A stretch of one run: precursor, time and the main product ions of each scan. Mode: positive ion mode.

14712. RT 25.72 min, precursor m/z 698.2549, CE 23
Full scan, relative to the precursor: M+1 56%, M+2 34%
[295.1030,100%]; [221.0851,69%]; [299.0640,52%]; [369.1226,44%]; [577.6509,43%]; [88.9826,41%]

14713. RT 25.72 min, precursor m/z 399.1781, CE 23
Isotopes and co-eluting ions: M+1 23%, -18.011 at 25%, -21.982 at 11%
[399.1777,100%]; [52.8316,3%]; [87.2915,3%]; [310.4444,3%]; [138.6265,3%]; [76.6164,2%]; [213.5349,2%]; [98.6399,2%]; [356.7816,2%]; [265.2500,2%]; [63.5302,2%]

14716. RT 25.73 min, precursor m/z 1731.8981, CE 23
[870.6504,100%]; [513.0680,97%]; [489.7490,86%]

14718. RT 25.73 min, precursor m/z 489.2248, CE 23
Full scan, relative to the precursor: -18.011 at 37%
[489.2256,100%]; [103.1425,7%]; [317.7931,7%]; [109.8762,7%]; [145.1445,7%]; [195.8935,6%]; [103.9184,6%]; [206.0371,6%]

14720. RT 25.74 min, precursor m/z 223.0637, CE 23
[223.0632,100%]; [139.6047,19%]; [103.1217,16%]; [119.7600,16%]; [90.6072,16%]; [71.6182,16%]; [90.6326,15%]; [73.8251,15%]; [138.3913,15%]; [208.2742,14%]

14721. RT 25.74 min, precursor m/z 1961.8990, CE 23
[169.4010,100%]; [351.5750,93%]; [278.0858,92%]; [1021.9321,92%]; [1618.5597,90%]; [231.5493,90%]; [229.4427,88%]; [208.0736,86%]

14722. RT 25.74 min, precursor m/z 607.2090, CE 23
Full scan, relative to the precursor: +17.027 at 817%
[592.4891,100%]; [487.2564,88%]; [385.3623,82%]; [216.8782,81%]; [509.5585,81%]; [134.1424,78%]; [152.0292,77%]; [255.2707,76%]

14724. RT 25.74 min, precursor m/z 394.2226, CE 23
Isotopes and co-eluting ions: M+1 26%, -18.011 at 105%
[139.9023,100%]; [196.0074,96%]; [88.9782,84%]; [364.9884,79%]; [315.6885,79%]; [128.1536,74%]

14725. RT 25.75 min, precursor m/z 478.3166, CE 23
[206.7861,100%]; [162.1267,95%]; [283.2544,95%]; [337.3061,94%]; [271.8898,92%]; [142.1256,90%]; [56.9870,87%]; [59.9523,85%]; [357.9136,83%]; [249.9994,82%]

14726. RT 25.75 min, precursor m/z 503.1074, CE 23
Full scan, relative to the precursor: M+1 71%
[299.0620,100%]; [415.0379,94%]; [149.0448,35%]; [503.1049,34%]; [357.8063,30%]; [221.0843,30%]; [54.0834,28%]; [369.0095,28%]; [180.9021,27%]; [267.0724,27%]; [103.1185,27%]; [281.0519,27%]; [109.1269,27%]; [93.0479,27%]; [404.4558,26%]; [66.0845,24%]; [72.0843,23%]

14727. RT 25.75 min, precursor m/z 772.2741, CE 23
[202.9580,100%]; [239.0949,76%]; [107.9673,74%]; [343.0136,73%]; [98.8945,72%]; [550.9285,71%]; [341.8897,70%]; [550.8715,65%]

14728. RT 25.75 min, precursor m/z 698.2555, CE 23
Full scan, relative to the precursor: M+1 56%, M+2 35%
[258.1705,100%]; [276.7737,99%]; [188.7859,99%]; [268.3243,97%]; [103.1429,96%]; [561.6465,91%]; [424.3871,91%]; [355.9947,90%]; [200.8974,89%]; [85.9780,89%]; [426.7381,85%]

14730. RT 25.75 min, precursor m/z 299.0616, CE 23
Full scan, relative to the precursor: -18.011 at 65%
[299.0621,100%]; [115.1290,48%]; [118.1068,46%]

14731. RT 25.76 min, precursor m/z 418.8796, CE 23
[312.0735,100%]; [118.0845,95%]; [103.9534,89%]; [212.9796,87%]; [74.9293,81%]

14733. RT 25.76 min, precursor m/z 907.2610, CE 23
[268.1085,100%]; [863.9391,85%]; [136.0123,83%]; [600.6027,79%]; [635.2681,79%]; [310.1980,74%]

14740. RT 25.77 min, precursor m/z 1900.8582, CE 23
[665.5795,100%]; [285.3148,90%]; [894.7874,88%]; [220.2383,84%]; [203.6388,83%]; [359.1692,83%]; [527.6494,83%]; [187.0079,81%]; [247.3388,67%]

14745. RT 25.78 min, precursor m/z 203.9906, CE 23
[203.9903,100%]; [60.8995,15%]; [47.0057,14%]

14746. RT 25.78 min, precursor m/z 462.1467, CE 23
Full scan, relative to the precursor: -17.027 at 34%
[202.0653,100%]; [222.2237,57%]; [178.0755,51%]; [329.7341,51%]; [311.0925,51%]

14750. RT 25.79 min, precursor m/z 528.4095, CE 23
[80.9027,100%]; [72.8038,96%]; [105.6563,95%]; [378.3632,93%]; [70.4388,92%]; [109.3854,86%]; [200.9025,84%]; [80.8551,84%]; [80.6333,78%]

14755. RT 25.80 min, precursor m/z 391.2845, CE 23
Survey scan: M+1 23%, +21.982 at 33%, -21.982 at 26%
[234.0513,100%]; [83.0619,100%]; [74.7584,98%]; [145.4510,97%]; [57.4592,96%]; [202.8340,89%]; [86.6495,84%]

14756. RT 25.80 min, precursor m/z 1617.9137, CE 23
[202.0887,100%]; [981.6743,65%]; [1145.3182,61%]; [339.0794,58%]; [1456.0337,57%]; [1306.5538,56%]; [202.2171,53%]; [215.9909,53%]; [487.2340,53%]; [1607.0472,53%]; [667.4222,52%]; [363.8280,51%]; [179.9160,50%]

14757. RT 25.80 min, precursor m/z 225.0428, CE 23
[225.0427,100%]; [114.1182,31%]; [137.0742,29%]; [78.0352,28%]; [206.2573,25%]

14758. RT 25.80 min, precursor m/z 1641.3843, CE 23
[1565.7397,100%]; [492.8120,85%]; [158.3117,77%]; [175.3353,77%]; [281.8005,74%]; [599.4101,72%]; [503.1816,71%]; [249.0379,69%]; [492.2052,69%]

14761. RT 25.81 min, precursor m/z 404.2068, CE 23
[74.7470,100%]; [101.1281,86%]; [236.6311,81%]; [119.1758,80%]; [112.2239,80%]; [71.5146,76%]; [197.5385,76%]; [113.0515,75%]; [61.2411,71%]; [94.2190,71%]; [127.2603,71%]; [225.5857,69%]

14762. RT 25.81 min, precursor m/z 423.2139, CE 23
[423.2143,100%]; [88.9778,7%]; [101.9502,7%]; [89.9357,6%]; [132.1247,6%]; [166.9746,6%]

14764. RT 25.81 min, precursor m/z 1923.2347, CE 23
[767.3559,100%]; [1384.7424,90%]; [927.3361,85%]; [194.7152,83%]; [968.7580,82%]; [196.3434,82%]; [836.9327,82%]; [157.8566,81%]; [588.2375,75%]; [1190.6700,72%]

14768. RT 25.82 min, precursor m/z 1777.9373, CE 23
[1253.2068,100%]; [1558.7335,94%]; [831.9023,92%]; [1138.3671,87%]; [222.2364,85%]; [597.8005,85%]; [276.2782,84%]; [414.6179,83%]; [829.4700,82%]; [383.0189,81%]; [334.2369,80%]; [400.6299,78%]

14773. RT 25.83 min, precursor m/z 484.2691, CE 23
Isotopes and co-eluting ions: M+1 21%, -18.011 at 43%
[484.2730,100%]; [258.8851,62%]; [270.3139,59%]; [58.8902,55%]; [247.0593,53%]; [397.2477,53%]; [143.9030,52%]; [83.0107,51%]; [92.8979,50%]; [200.9298,50%]; [245.2902,45%]; [56.9808,45%]

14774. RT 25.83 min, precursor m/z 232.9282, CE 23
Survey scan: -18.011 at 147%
[227.9424,100%]; [209.0329,93%]; [123.9131,91%]

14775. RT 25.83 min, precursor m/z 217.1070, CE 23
[217.1064,100%]; [155.0702,33%]; [114.9943,22%]; [101.9222,20%]; [91.9400,19%]; [79.9594,18%]; [175.2172,16%]

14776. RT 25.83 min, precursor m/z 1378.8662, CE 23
[180.9799,100%]; [590.5251,96%]; [542.8466,89%]; [358.3157,80%]; [155.9086,79%]; [177.8032,78%]; [153.9179,77%]

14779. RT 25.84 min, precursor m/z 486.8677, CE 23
[349.9988,100%]; [440.4803,88%]; [368.0182,74%]; [153.1748,73%]; [98.9295,72%]; [200.9917,70%]

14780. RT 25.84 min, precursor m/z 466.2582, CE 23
[180.1777,100%]; [54.9850,100%]; [156.8173,99%]; [106.0654,92%]; [64.0628,92%]; [197.9061,90%]; [57.9757,90%]; [176.9442,86%]; [253.8034,85%]

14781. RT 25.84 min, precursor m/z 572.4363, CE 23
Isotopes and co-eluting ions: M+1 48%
[280.1217,100%]; [323.3606,92%]; [247.1372,90%]; [269.3387,89%]; [124.0283,89%]; [138.0391,82%]; [277.1960,81%]; [566.2133,78%]; [288.3441,75%]

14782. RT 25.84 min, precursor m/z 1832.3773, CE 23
[999.0801,100%]; [992.4014,99%]; [256.7687,88%]; [192.9879,81%]

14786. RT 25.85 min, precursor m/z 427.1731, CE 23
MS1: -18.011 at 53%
[427.1721,100%]; [88.9780,21%]; [400.0844,19%]; [373.4001,19%]; [134.0725,18%]; [90.0396,17%]; [54.9855,16%]; [375.0979,16%]

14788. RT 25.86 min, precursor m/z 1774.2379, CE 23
[1708.6273,100%]; [358.9644,97%]; [318.5152,95%]; [246.5836,92%]; [175.0546,89%]

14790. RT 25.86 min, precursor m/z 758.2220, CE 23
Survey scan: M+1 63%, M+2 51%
[299.0616,100%]; [429.0885,60%]; [503.1074,50%]; [355.0695,36%]; [359.0287,35%]; [415.0360,31%]; [281.0505,24%]; [239.0947,19%]; [221.0850,10%]; [341.0190,10%]; [149.0447,8%]; [225.0435,6%]; [80.9478,6%]; [603.8200,4%]; [310.7528,4%]; [147.1298,4%]; [152.1283,4%]; [111.1511,4%]; [677.5149,4%]; [560.8408,4%]; [90.9768,4%]; [626.7507,4%]

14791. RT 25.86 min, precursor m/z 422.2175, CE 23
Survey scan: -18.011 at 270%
[388.8257,100%]; [129.0033,96%]; [178.1807,89%]; [288.8211,86%]; [177.9256,83%]; [96.9998,80%]; [143.8409,79%]; [206.0902,78%]; [347.0496,78%]; [338.1981,76%]; [369.0065,75%]

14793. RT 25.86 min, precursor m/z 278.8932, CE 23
[74.5453,100%]; [131.2058,94%]; [56.2280,88%]

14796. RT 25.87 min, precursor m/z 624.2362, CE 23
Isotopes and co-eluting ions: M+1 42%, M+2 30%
[619.0678,100%]; [194.7970,91%]; [268.2640,87%]; [173.2226,80%]; [140.9008,79%]

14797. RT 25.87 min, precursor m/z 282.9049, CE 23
[162.9622,100%]; [255.8821,93%]; [88.1183,92%]; [243.0475,89%]

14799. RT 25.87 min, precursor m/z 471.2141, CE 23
[471.2144,100%]; [287.0003,20%]; [369.0277,20%]; [77.9670,20%]; [50.9413,19%]; [193.8184,19%]; [92.8812,19%]; [58.9972,19%]; [242.9286,18%]; [87.8859,17%]

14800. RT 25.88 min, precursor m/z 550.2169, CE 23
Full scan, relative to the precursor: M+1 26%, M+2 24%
[391.3691,100%]; [391.3341,98%]; [359.1626,95%]; [543.4133,95%]; [532.1829,92%]; [345.6825,92%]; [240.9204,85%]; [268.7599,77%]; [148.0133,74%]; [84.9971,73%]

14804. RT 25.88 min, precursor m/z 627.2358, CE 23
[351.2654,100%]; [558.7546,83%]; [369.0234,80%]; [351.8609,80%]; [252.9801,80%]; [288.8223,79%]; [264.2062,75%]; [264.0776,74%]; [85.9522,70%]

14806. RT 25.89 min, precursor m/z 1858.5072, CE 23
[297.7419,100%]; [915.4822,98%]; [404.2686,94%]; [303.6048,91%]; [209.2269,86%]; [155.0975,84%]; [260.3690,84%]; [440.8615,84%]

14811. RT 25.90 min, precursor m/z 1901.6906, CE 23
[516.5273,100%]; [773.1763,97%]; [558.7593,96%]; [295.6253,96%]; [476.5065,94%]; [518.7323,92%]; [264.2657,92%]; [292.1375,92%]; [174.4451,91%]

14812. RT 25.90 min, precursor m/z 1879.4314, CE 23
[1176.9429,100%]; [1006.9548,85%]; [294.1651,84%]; [432.4004,75%]; [364.6503,74%]; [470.9246,70%]; [175.9827,64%]

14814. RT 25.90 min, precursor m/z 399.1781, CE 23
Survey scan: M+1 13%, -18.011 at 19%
[399.1779,100%]; [71.0751,2%]; [312.7097,2%]; [75.0908,2%]; [70.0912,2%]; [82.9444,2%]; [53.0399,2%]

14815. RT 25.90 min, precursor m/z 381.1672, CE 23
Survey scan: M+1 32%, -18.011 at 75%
[381.1671,100%]; [202.0656,11%]; [103.6331,7%]; [128.6115,6%]; [253.2369,6%]; [52.8103,6%]; [61.3096,6%]; [128.7158,6%]

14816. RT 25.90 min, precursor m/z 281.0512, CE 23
[281.0503,100%]; [160.0905,53%]; [96.9250,49%]; [107.9954,47%]; [181.9370,46%]

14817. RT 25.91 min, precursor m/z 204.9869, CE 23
[204.9869,100%]; [87.0617,10%]; [166.8231,10%]; [79.0821,10%]; [203.0221,8%]

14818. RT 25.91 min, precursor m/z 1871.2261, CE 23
[202.0889,100%]; [624.8785,65%]; [1230.5077,63%]; [1259.3594,62%]; [743.5813,61%]; [163.5251,60%]; [189.6799,57%]; [292.5703,56%]; [228.4738,56%]; [255.0266,55%]; [248.6850,51%]

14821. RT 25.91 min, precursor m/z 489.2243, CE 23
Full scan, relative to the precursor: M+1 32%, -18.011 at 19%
[489.2250,100%]; [57.9371,8%]; [373.7467,8%]; [114.8846,6%]

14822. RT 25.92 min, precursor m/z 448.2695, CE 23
[446.7127,100%]; [413.4405,86%]; [198.0407,82%]; [296.6954,80%]; [134.9407,76%]; [377.2931,74%]

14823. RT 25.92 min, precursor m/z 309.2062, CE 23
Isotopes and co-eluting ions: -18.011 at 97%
[50.1565,100%]; [178.6159,93%]; [205.0230,90%]; [253.3578,89%]; [78.9764,88%]; [124.3491,88%]; [111.2185,86%]; [129.6801,84%]; [67.7945,74%]

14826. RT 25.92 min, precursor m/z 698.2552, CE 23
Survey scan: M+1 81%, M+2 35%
[295.1031,100%]; [239.0953,73%]; [369.1217,69%]; [86.9127,39%]; [348.1707,35%]; [131.1148,34%]; [504.4989,33%]; [88.9907,33%]

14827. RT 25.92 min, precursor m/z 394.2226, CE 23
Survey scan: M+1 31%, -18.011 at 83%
[356.8417,100%]; [88.8968,95%]; [131.9341,94%]

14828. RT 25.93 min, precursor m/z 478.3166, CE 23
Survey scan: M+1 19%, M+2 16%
[129.0425,100%]; [407.4238,94%]; [211.7622,90%]; [53.9012,89%]; [98.0203,87%]; [264.9635,86%]; [285.0615,85%]; [88.9781,83%]; [89.9500,80%]; [105.9590,79%]; [79.0192,78%]; [65.0222,75%]; [94.9602,74%]

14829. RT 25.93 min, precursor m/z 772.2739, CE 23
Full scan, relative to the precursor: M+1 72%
[82.9450,100%]; [454.3469,94%]; [480.1243,86%]; [484.9247,84%]; [219.9987,83%]; [169.1458,79%]

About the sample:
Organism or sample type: Homo sapiens
Instrument: Thermo Orbitrap Exploris 240
Run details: time: 72 hours post infection; treatment: HCMV infection (TB40/E-GFP); strain: HFF-hTERT fibroblasts; material: cultured fibroblast cells; sample source: Primary human fibroblast cells (HFF); chromatography: Reversed phase; Phenomenex Kinetex C18 (100 x 2.1mm,2.6um)
Study: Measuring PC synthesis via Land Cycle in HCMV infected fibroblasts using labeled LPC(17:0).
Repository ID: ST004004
